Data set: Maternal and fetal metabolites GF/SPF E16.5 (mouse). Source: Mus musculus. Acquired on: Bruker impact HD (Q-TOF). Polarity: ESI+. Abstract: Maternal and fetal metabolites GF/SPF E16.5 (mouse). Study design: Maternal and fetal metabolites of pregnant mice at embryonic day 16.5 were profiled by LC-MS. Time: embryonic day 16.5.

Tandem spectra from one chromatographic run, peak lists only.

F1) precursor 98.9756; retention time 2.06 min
- above 20% of base peak: 98.9756
- below 5%: 98.4978

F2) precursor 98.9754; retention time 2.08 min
- above 20% of base peak: 98.9757

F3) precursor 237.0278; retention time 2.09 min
- above 20% of base peak: 98.9741 158.9939 177.0057 195.0159 219.0224
- 5-20%: 136.9329 151.9718 158.0092 159.0174 175.9667 178.0180 189.0371 193.9821 196.0221 197.0042 213.0053 218.0354 218.9556

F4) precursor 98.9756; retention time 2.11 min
- above 20% of base peak: 98.9749

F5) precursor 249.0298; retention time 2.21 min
- above 20% of base peak: 189.0050 207.0177
- 5-20%: 98.9733 100.9678 100.9937 142.9580 164.9680 176.0714 176.9923 183.0766 185.9216 194.9951 196.9435 205.9810 206.9876 208.0224 221.0150 225.0359

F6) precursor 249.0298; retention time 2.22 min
- above 20% of base peak: 98.9768 189.0069 206.9762 207.0167 208.0227
- 5-20%: 116.9901 128.9857 136.0667 159.0010 160.9689 161.0074 167.9180 174.9719 175.9791 176.0244 189.0456 190.0092 225.0362

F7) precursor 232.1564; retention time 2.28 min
- above 20% of base peak: 85.0324 174.9701 189.0078 190.9640 232.1565
- 5-20%: 102.9697 128.9850 140.0004 149.9377 152.9532 157.1209 162.9629 191.0233 191.9638 204.9854 208.9725 216.0010 218.9465

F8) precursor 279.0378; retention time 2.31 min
- above 20% of base peak: 98.9769 159.0008 177.0056 195.0161 219.0185 237.0428
- 5-20%: 132.9691 143.0036 152.9987 197.0152 206.9431 215.0319 217.0241 219.0528 243.9260 255.0234 274.9633 277.1759

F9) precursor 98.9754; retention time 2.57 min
- above 20% of base peak: 98.9754

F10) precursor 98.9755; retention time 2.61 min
- above 20% of base peak: 98.9761
- below 5%: 98.0598

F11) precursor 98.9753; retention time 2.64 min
- above 20% of base peak: 98.9762
- below 5%: 81.0677

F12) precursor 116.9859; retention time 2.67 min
- above 20% of base peak: 98.9764 116.9893
- 5-20%: 115.0539
- below 5%: 109.0948
